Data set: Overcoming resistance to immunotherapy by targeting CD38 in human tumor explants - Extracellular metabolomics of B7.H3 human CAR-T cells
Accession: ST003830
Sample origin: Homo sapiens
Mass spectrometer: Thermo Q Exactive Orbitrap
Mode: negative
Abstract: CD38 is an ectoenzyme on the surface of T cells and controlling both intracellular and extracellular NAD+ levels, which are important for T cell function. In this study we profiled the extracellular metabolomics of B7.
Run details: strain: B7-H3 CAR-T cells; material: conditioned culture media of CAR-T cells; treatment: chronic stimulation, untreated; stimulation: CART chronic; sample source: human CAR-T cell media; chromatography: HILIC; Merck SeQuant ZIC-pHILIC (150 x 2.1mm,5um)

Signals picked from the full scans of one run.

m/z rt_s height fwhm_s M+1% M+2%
417.073 121 6.7e6 15 20 -
74.135 121 5.5e6 8 - -
74.133 121 3.8e6 7 - -
114.038 122 4.0e6 11 - -
433.016 122 3.4e6 11 40 -
143.107 124 1.3e7 7 11 -
641.211 124 9.5e6 7 33 -
199.006 124 3.3e6 7 - -
355.073 125 5.5e6 15 - -
307.111 126 5.5e7 9 17 4
351.033 126 4.8e6 7 19 -
229.134 126 4.4e6 11 21 -
217.017 126 3.2e6 9 6 -
143.107 127 1.2e7 6 - -
129.092 127 6.3e6 3 - -
448.306 127 5.2e6 11 35 -
187.007 129 1.0e8 9 7 4
129.092 129 1.5e7 5 8 -
425.138 129 6.1e6 7 21 -
94.980 130 2.0e7 17 - -
350.117 132 1.9e7 6 16 4
289.118 132 6.5e6 6 19 -
262.578 132 5.9e6 6 28 -
714.181 132 4.3e6 6 40 12
255.113 132 4.1e6 7 18 -
372.156 132 4.0e6 7 19 -
272.140 132 3.0e6 6 15 -
153.022 133 5.2e7 10 4 5
526.164 133 2.0e7 5 27 4
680.197 133 4.0e6 5 35 -
452.095 134 6.2e6 8 22 8
182.045 137 4.8e6 16 9 -
129.055 141 7.0e7 21 7 -
94.980 144 1.7e7 6 - -
203.001 145 1.8e7 10 7 4
135.056 147 5.7e6 23 - -
172.991 150 1.2e7 8 7 4
94.980 152 1.7e7 5 1 -
91.022 156 3.9e6 12 - -
94.980 161 1.8e7 5 - -
371.059 163 2.0e7 17 20 4
192.066 166 3.8e7 27 11 -
94.980 169 1.9e7 24 - -
513.154 169 4.2e6 49 25 3
115.040 172 6.2e6 12 6 -
188.986 177 1.9e7 9 6 4
126.002 178 8.5e6 16 5 5
169.991 178 3.6e6 16 6 6
135.945 178 2.9e6 55 - -
101.060 180 5.9e6 19 - -
178.051 181 5.6e7 17 10 1
121.040 183 9.4e6 10 7 1
121.029 186 2.4e7 15 7 -
353.048 192 2.8e8 16 22 4
176.020 192 7.9e6 15 21 -
375.030 192 4.8e6 17 21 4
117.055 194 3.0e6 9 6 -
259.045 195 7.5e6 14 11 2
111.008 196 1.5e7 9 5 -
117.055 200 3.2e6 6 - -
94.980 202 2.0e7 13 - -
94.980 205 1.9e7 5 - -
267.090 210 4.3e6 26 11 5
183.066 212 3.5e6 14 10 -
229.035 221 6.1e6 22 9 2
168.066 226 2.1e7 15 8 1
94.980 226 2.0e7 21 - -
150.056 226 4.0e6 14 8 -
129.019 228 2.2e7 10 6 1
101.024 228 3.3e6 10 4 -
227.997 228 3.0e6 15 8 5
111.008 229 3.7e6 12 5 -
172.957 235 3.5e6 7 - -
111.020 236 9.5e6 12 4 -
204.066 241 3.7e6 19 13 -
289.101 242 6.8e6 35 17 -
94.980 245 2.0e7 6 - -
212.002 247 3.1e6 14 9 6
103.040 255 3.9e6 12 6 -
111.008 255 2.9e6 14 - -
87.008 258 1.6e7 6 - -
103.040 259 3.7e6 9 6 -
178.051 260 1.4e7 24 9 -
87.008 266 2.4e7 13 4 -
94.980 266 2.2e7 32 - -
230.137 268 4.3e6 55 - -
228.126 270 7.8e7 51 7 -
117.034 270 4.6e6 30 9 -
243.080 270 3.8e6 37 13 -
373.084 270 3.7e6 61 24 5
196.072 277 6.6e6 38 - -
326.124 277 4.5e6 36 - -
112.051 278 4.3e7 15 4 1
73.029 279 4.4e6 32 4 -
110.975 282 3.2e6 6 - -
166.017 283 5.7e6 5 - -
129.019 285 8.0e6 6 6 -
94.980 286 2.1e7 34 - -
307.112 287 1.9e8 57 16 4
229.134 287 2.7e7 55 - -
